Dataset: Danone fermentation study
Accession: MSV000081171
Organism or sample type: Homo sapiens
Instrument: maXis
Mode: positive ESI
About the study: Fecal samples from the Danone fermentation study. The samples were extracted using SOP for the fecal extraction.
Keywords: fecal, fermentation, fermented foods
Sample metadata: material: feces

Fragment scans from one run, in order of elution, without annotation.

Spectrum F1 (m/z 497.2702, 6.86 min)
big peaks [>40%] | 497.274
small peaks [<10%] | 142.950 441.203 495.315 133.085 479.400 141.050 494.584 494.829 395.197 177.112 323.275 283.183 494.341 97.102 122.105 309.278 367.140

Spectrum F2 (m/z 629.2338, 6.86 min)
big peaks [>40%] | 629.237
mid-size peaks [10-40%] | 261.110 409.122
small peaks [<10%] | 325.197 507.198 133.087 177.109 149.061 627.358 611.484 410.115 262.114 233.085 123.117 281.281 299.299 311.258 189.016

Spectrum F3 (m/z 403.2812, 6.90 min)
big peaks [>40%] | 403.281
mid-size peaks [10-40%] | 401.315
small peaks [<10%] | 401.275 343.256 400.311 163.077 354.267 189.098 188.109 401.203 173.078 401.397 357.321 136.932 128.075 157.093 383.166 138.132

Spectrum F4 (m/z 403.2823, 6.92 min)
big peaks [>40%] | 403.282
mid-size peaks [10-40%] | 401.316 401.264 400.310
small peaks [<10%] | 163.072 311.290 248.250 308.263 126.099 111.116 387.242 161.131 312.273 165.092 341.287 188.162 109.102 123.008

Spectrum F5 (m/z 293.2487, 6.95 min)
big peaks [>40%] | 293.249 113.059
mid-size peaks [10-40%] | 87.046
small peaks [<10%] | 95.051 95.084 191.145 209.118 223.026 177.167 79.058 174.140 83.052 91.052 95.014 117.067 123.080 133.100 81.070

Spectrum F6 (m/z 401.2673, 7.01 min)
big peaks [>40%] | 401.267
mid-size peaks [10-40%] | 399.307
small peaks [<10%] | 120.080 341.255 166.083 312.294 399.220 160.885 141.132

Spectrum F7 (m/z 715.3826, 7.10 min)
big peaks [>40%] | 337.104
mid-size peaks [10-40%] | 338.107 401.267

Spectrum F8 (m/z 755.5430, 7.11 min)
big peaks [>40%] | 401.266
mid-size peaks [10-40%] | 402.269 377.267
small peaks [<10%] | 378.269

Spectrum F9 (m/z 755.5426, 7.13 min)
big peaks [>40%] | 401.265
mid-size peaks [10-40%] | 377.266 402.269
small peaks [<10%] | 405.299 378.272

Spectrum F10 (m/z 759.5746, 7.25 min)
big peaks [>40%] | 403.282
mid-size peaks [10-40%] | 404.285 379.282 405.295
small peaks [<10%] | 401.266 380.285

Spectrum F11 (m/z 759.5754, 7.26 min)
big peaks [>40%] | 403.282
mid-size peaks [10-40%] | 404.285 379.283
small peaks [<10%] | 405.296 401.265

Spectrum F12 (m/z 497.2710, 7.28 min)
big peaks [>40%] | 497.273
mid-size peaks [10-40%] | 441.210 495.258
small peaks [<10%] | 494.563 495.574 385.150 479.399 125.095 133.083 442.224 156.011 201.090 255.199 480.385 495.333 286.275 365.199 90.064

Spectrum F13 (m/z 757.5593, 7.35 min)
big peaks [>40%] | 403.281 377.266
mid-size peaks [10-40%] | 404.284 378.270

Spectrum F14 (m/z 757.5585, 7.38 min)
big peaks [>40%] | 403.283 377.267
mid-size peaks [10-40%] | 404.284 378.269
small peaks [<10%] | 405.289

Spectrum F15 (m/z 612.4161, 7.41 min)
big peaks [>40%] | 612.416
small peaks [<10%] | 117.088 186.126 610.437 317.171 609.413 233.171 261.111 601.439 273.194 409.124 269.145 106.097 233.077 563.382 610.489 244.177 602.899

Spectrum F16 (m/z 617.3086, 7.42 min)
big peaks [>40%] | 617.306
mid-size peaks [10-40%] | 315.095 269.135 259.030
small peaks [<10%] | 389.168 167.066 615.433 261.107 401.286 317.167 487.174 561.239 581.333 519.470 275.037 516.236 614.429 133.103

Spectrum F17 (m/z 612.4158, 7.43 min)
big peaks [>40%] | 612.415
small peaks [<10%] | 609.399 117.090 273.192 315.093 595.324 157.099 186.121 89.023 99.085 291.216 331.094 601.439 608.861 173.100 610.419 233.079 315.158

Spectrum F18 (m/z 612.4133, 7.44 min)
big peaks [>40%] | 612.416
mid-size peaks [10-40%] | 609.361 186.125
small peaks [<10%] | 609.946 117.093 215.142 244.169 269.141 608.870 302.205 349.144 610.390 579.325 595.336 291.212 315.093 403.284 543.226

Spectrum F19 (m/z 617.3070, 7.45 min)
big peaks [>40%] | 617.307
small peaks [<10%] | 614.424 269.137 615.398 599.434 315.099 179.068 613.922 615.447 487.171 261.114 543.221 331.092 600.426 275.019 315.044 351.139 115.077

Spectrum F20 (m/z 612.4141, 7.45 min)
big peaks [>40%] | 612.412
mid-size peaks [10-40%] | 117.090
small peaks [<10%] | 609.334 157.103 609.945 610.405 215.142 244.178 163.076 365.135 610.335 610.453 315.098 596.329 293.708 459.351 448.300 179.079

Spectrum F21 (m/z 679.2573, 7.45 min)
big peaks [>40%] | 365.138 337.106
mid-size peaks [10-40%] | 366.138 677.481 338.110
small peaks [<10%] | 675.459 677.414 367.140 676.464 486.775 95.089 161.136

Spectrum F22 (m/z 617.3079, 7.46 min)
big peaks [>40%] | 617.306
mid-size peaks [10-40%] | 615.427
small peaks [<10%] | 613.917 315.098 269.138 317.174 389.171 259.035 179.068 331.091 613.425 614.417 515.241 599.424 157.121 597.430 401.283 195.062

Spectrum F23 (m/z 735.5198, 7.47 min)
big peaks [>40%] | 735.521
mid-size peaks [10-40%] | 337.102
small peaks [<10%] | 733.489 377.267 732.451 574.461 142.168 365.137 437.207 409.206 130.073 359.257 477.896 90.063 269.194 142.938 378.266 125.022

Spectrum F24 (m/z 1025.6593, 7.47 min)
big peaks [>40%] | 1025.658
mid-size peaks [10-40%] | 1021.717 643.386
small peaks [<10%] | 979.661 1022.715 742.957 565.364 980.664 276.181 335.207 264.866 412.298 216.096 245.132 392.316 133.089 184.066 556.852

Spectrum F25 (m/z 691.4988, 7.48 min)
big peaks [>40%] | 691.497 337.107
small peaks [<10%] | 689.464 688.418 689.386 689.431 688.477 381.295 266.893 685.430 654.507 687.425 153.044 362.251 688.553 183.902 133.080 163.110

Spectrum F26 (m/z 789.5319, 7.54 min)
big peaks [>40%] | 789.538
small peaks [<10%] | 403.280 787.547 775.542 404.288 365.137 787.485 405.280 227.129 268.964 337.111 433.327 377.342 785.540 133.100 787.442 310.239 276.250

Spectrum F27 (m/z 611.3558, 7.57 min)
big peaks [>40%] | 611.357
mid-size peaks [10-40%] | 608.369
small peaks [<10%] | 509.328 608.869 609.421 87.044 609.321 609.359 175.141 206.100 233.077 272.168 608.911 427.353 459.278 534.319 124.999 281.237

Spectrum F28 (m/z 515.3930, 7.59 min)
big peaks [>40%] | 515.390
mid-size peaks [10-40%] | 513.352
small peaks [<10%] | 325.203 379.277 509.830 239.161 177.085 175.007 256.263 495.345 496.199 221.152 395.236 498.836 495.187 239.243 393.251 347.165

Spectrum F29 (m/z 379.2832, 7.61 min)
big peaks [>40%] | 379.282
small peaks [<10%] | 377.284 135.082 151.092 330.282 149.018 125.131 289.152 233.129 157.104 361.328 82.071 105.032 161.092 179.101 336.341 123.051 234.978

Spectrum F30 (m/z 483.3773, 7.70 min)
big peaks [>40%] | 483.380
mid-size peaks [10-40%] | 481.362
small peaks [<10%] | 239.240 101.074 227.128 125.094 97.102 189.110 481.292 467.375 87.042 305.289 251.225 480.959 194.118 222.160 125.063 466.377

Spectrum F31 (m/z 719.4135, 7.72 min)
big peaks [>40%] | 337.104
mid-size peaks [10-40%] | 338.106
small peaks [<10%] | 337.054 717.509

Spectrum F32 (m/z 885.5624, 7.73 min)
big peaks [>40%] | 885.565
mid-size peaks [10-40%] | 533.364
small peaks [<10%] | 367.113 401.294 445.312 490.346 489.330 534.346 881.538 337.116 503.363 883.614 472.345 864.598 427.308 516.357 595.328 881.630

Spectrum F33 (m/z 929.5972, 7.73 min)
big peaks [>40%] | 929.596
mid-size peaks [10-40%] | 551.319 577.392 533.371 489.337 323.085
small peaks [<10%] | 578.405 552.306 471.333 411.137 515.357 499.199 475.332 455.153 926.616 367.112 490.353 927.624

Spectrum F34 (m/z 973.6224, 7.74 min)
big peaks [>40%] | 973.619
mid-size peaks [10-40%] | 577.392 445.308 621.419 533.374
small peaks [<10%] | 471.324 489.330 401.284 971.652 357.258 970.624 411.134 551.291 499.370 952.657 147.117 499.189 498.403

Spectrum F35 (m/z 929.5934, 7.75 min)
big peaks [>40%] | 929.593
mid-size peaks [10-40%] | 533.368
small peaks [<10%] | 577.392 551.320 489.341 323.085 908.625 927.575 595.337 578.400 927.642 507.268 367.121 471.324 133.069 455.169 490.344 657.354

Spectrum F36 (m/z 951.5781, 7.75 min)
big peaks [>40%] | 951.578
small peaks [<10%] | 503.237 357.270 947.647 350.413 401.300 405.791 707.367 949.515 389.100 231.120 578.356 151.009 547.273 949.677 123.042 237.162 243.146

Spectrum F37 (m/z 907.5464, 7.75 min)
big peaks [>40%] | 907.554
small peaks [<10%] | 904.607 905.454 523.365 593.331 594.341 531.745 379.210 489.334 522.602 905.577 158.082 113.134 233.176 117.095 250.155 445.314 577.379

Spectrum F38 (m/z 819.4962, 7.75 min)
big peaks [>40%] | 819.498
small peaks [<10%] | 816.548 489.351 717.222 817.502 505.359 817.600 82.109 365.136 445.234 815.504 185.189 817.827 163.961 577.324 164.932 817.221 274.005

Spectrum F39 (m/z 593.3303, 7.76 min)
big peaks [>40%] | 593.328
mid-size peaks [10-40%] | 591.400
small peaks [<10%] | 310.320 357.262 537.269 590.404 591.337 207.111 166.088 537.222 590.374 590.901 310.257 323.736 101.059 365.141 419.236 463.192

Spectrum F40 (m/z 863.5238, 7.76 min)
big peaks [>40%] | 863.525
small peaks [<10%] | 860.555 861.583 551.342 549.307 549.386 550.366 205.094 337.104 83.087 167.111 415.187 507.308 678.921 170.085 274.179 563.326 861.435

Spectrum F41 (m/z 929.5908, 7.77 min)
big peaks [>40%] | 929.592
mid-size peaks [10-40%] | 577.395
small peaks [<10%] | 445.315 533.366 927.596 401.282 908.614 515.373 534.368 927.641 367.117 926.631 551.321 595.319 549.310 287.167 578.397 177.104

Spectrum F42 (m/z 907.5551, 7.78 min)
big peaks [>40%] | 907.548
small peaks [<10%] | 483.383 533.365 904.607 445.234 141.160 313.234 401.294 486.372 415.193 227.050 371.447 484.392 904.686 227.179 396.227 247.168 445.310

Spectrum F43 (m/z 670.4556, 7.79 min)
big peaks [>40%] | 670.459
mid-size peaks [10-40%] | 667.512 668.477 667.984
small peaks [<10%] | 668.511 667.448 215.150 325.200 233.173 117.092 659.964 365.121 659.470 621.421 175.136 229.142 171.051 651.473

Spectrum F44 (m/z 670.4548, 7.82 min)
big peaks [>40%] | 670.459
mid-size peaks [10-40%] | 667.977 117.090
small peaks [<10%] | 668.510 668.472 667.510 186.125 175.136 177.123 505.345 365.136 215.148 325.198 115.075 313.202 667.452 311.300 81.032

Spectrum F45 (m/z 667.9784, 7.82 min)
big peaks [>40%] | 665.437 666.430 117.090
mid-size peaks [10-40%] | 667.977 401.286 215.144 365.138 447.303 659.475 175.130 186.123 531.668 244.167 664.936 157.120 325.201 87.045 521.418

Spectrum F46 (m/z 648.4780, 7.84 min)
big peaks [>40%] | 337.104 117.090
mid-size peaks [10-40%] | 175.133 204.159 233.175 338.110 166.128 99.082 115.074
small peaks [<10%] | 262.194 137.106 190.799 251.183 642.403 87.045 291.215 107.075 309.288

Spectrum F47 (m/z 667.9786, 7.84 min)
big peaks [>40%] | 665.434 666.450 117.091
mid-size peaks [10-40%] | 667.973 175.132 244.169 186.125 365.132 659.461 187.132 447.303 233.179 357.261 621.414 227.123
small peaks [<10%] | 656.997 659.962 660.479

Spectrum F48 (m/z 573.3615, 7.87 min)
big peaks [>40%] | 257.029
mid-size peaks [10-40%] | 165.018 183.029 313.093 443.232 211.025 239.019 337.104 149.064 87.044 258.034 259.034 171.032
small peaks [<10%] | 499.289 571.422 571.339 167.033 387.171

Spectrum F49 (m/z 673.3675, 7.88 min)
big peaks [>40%] | 670.957 670.459 673.370
mid-size peaks [10-40%] | 671.462 407.209
small peaks [<10%] | 669.955 408.211 669.435 617.316

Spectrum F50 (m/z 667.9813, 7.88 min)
big peaks [>40%] | 665.433 666.436 667.977
mid-size peaks [10-40%] | 244.169 357.260 215.147 117.090 175.135 186.123 407.204 563.375 331.740 665.341 389.249 99.081 233.176 279.064 323.096

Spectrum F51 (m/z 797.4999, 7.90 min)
big peaks [>40%] | 401.286 445.313 357.263 323.085 795.534 367.111
mid-size peaks [10-40%] | 383.280 794.506 489.340 793.491 490.348 339.253 365.320 506.366 447.316 463.257 340.253 251.120

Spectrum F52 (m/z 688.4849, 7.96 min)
big peaks [>40%] | 117.092 302.212 688.485 215.141 685.476 186.132
mid-size peaks [10-40%] | 273.195 685.438 175.131 99.079 531.390 197.007 186.064 233.091 303.236 686.468 187.034 233.163

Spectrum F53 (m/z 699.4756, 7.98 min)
big peaks [>40%] | 699.480
small peaks [<10%] | 697.505 117.089 696.999 688.500 697.452 291.219 688.981 497.204 186.120 175.133 696.916 215.144 283.086 429.292 351.251 118.049 563.369

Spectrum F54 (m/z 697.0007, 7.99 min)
big peaks [>40%] | 697.007 175.129 117.091 694.470
mid-size peaks [10-40%] | 255.165 695.382 688.487 695.459 688.990 215.144 691.333 337.109 233.187 564.381 173.100 189.108 662.231 314.200

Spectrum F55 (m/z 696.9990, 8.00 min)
big peaks [>40%] | 696.994 117.091 233.180 215.145 175.129 689.001
mid-size peaks [10-40%] | 244.162 331.225 688.487 693.391 401.228 695.446 694.988 506.342 689.481 689.151 209.009 679.461

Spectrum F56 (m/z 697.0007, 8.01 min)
big peaks [>40%] | 697.000 175.132 186.121
mid-size peaks [10-40%] | 215.142 337.103 117.092 331.233 693.479 302.204 87.043 115.080 679.470 233.170 331.209 255.155 694.462 695.456 447.292

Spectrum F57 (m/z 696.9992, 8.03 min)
big peaks [>40%] | 697.003 117.091 215.145 302.209
mid-size peaks [10-40%] | 175.133 273.188 331.731 505.332 255.156 688.485 311.296 186.133 445.275 331.218 244.166 133.103 233.174 159.125

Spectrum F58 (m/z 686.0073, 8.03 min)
big peaks [>40%] | 117.090
mid-size peaks [10-40%] | 244.164 447.293 389.250 175.133 186.125 233.175 215.144 683.477 621.424 115.074 563.377 101.094 81.029 331.217 99.079 206.143 118.094

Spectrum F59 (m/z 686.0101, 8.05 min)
big peaks [>40%] | 117.089 215.144 186.126 175.134 447.292
mid-size peaks [10-40%] | 233.174 505.333 81.032 273.187 622.422 291.214 175.092 679.457 157.120 302.209 234.178 621.413 157.103

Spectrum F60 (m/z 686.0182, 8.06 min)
big peaks [>40%] | 215.142 117.089 186.124 244.171 115.076 233.174 273.188 175.129 389.251 302.212 505.335
mid-size peaks [10-40%] | 313.195 447.292 262.201 360.244 621.419 99.079 331.207

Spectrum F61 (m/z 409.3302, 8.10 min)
big peaks [>40%] | 409.331
mid-size peaks [10-40%] | 285.928
small peaks [<10%] | 349.048 356.395 393.355 149.135 94.076 123.118 309.208 407.368 407.200 345.196 185.128 361.310 110.103 242.863 261.867 269.205

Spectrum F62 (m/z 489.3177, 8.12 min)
big peaks [>40%] | 489.320
mid-size peaks [10-40%] | 487.362
small peaks [<10%] | 342.308 487.315 95.086 429.280 430.308 486.351 377.312 469.391 178.992 97.099 295.235 149.135 486.385 123.113 209.154 282.286

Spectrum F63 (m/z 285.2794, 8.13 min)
big peaks [>40%] | 285.281
mid-size peaks [10-40%] | 85.099 103.074 265.249
small peaks [<10%] | 89.058 187.180 195.171 215.200 242.877 115.066 283.263 233.905 263.895 243.076 99.113 238.885 261.889 266.253

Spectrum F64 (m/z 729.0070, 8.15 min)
big peaks [>40%] | 729.005
mid-size peaks [10-40%] | 726.517 117.090 725.588 726.607 727.484 725.459 726.032
small peaks [<10%] | 186.123 233.132 302.207 727.013 507.365 698.536 337.101 293.705 108.085 563.376

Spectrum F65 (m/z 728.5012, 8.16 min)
big peaks [>40%] | 728.498
mid-size peaks [10-40%] | 726.527
small peaks [<10%] | 726.018 724.614 215.146 117.092 233.173 175.129 725.518 717.505 505.332 724.971 506.340 725.951 302.701 87.045 412.291 724.486

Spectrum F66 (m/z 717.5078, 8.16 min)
big peaks [>40%] | 117.090 186.124 175.133 215.146 244.168
mid-size peaks [10-40%] | 115.076 701.504 81.030 270.711 291.213 87.046 414.302 233.175 715.500 717.516 349.247 273.186 302.206

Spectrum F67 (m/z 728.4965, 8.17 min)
big peaks [>40%] | 728.500
mid-size peaks [10-40%] | 726.015
small peaks [<10%] | 117.093 726.523 414.303 186.124 87.045 233.177 81.031 175.132 563.353 726.475 724.979 717.506 725.477 725.942 101.094 724.604

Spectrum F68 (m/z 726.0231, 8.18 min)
big peaks [>40%] | 723.401 726.025 724.476 723.603 117.090 175.130 724.399 621.326
mid-size peaks [10-40%] | 717.518 718.012 215.141 244.167 593.323 349.278 89.057 389.253 679.454 186.122

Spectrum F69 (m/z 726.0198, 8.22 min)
big peaks [>40%] | 726.022 723.394 117.091 724.471 175.130 724.387
mid-size peaks [10-40%] | 233.175 505.338 215.147 723.594 722.588 621.419 447.293 273.182 723.488 186.122 718.004 679.453

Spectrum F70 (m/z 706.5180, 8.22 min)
big peaks [>40%] | 175.133 117.090 365.137 233.173
mid-size peaks [10-40%] | 166.125 137.105 99.080 115.074 108.086 702.955 204.151 703.522 291.219 87.045 703.630 651.337 704.497 101.093

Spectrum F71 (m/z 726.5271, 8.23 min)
big peaks [>40%] | 726.519 724.467 117.092 723.398 724.969
mid-size peaks [10-40%] | 717.521 273.188 175.134 233.173 724.395 679.461 718.015 244.167 389.250 215.147 101.097 302.210 186.123

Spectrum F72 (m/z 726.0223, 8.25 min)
big peaks [>40%] | 726.018 723.396 117.091 724.458 244.168
mid-size peaks [10-40%] | 273.183 723.543 621.424 505.327 723.494 447.293 302.203 389.268 233.177 718.017 563.369 331.222 724.399

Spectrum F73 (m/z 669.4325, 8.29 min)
big peaks [>40%] | 669.433
mid-size peaks [10-40%] | 666.945 365.133 87.044 667.460 666.984
small peaks [<10%] | 316.210 666.455 125.131 200.118 667.363 233.173 203.127 646.419 229.080 165.134 296.212 271.186

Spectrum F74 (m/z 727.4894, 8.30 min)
big peaks [>40%] | 727.490
mid-size peaks [10-40%] | 337.108 724.476 725.008 725.525 725.430 725.486
small peaks [<10%] | 214.136 724.960 87.045 717.506 447.294 445.269 244.165 724.398 621.413 186.125 273.184
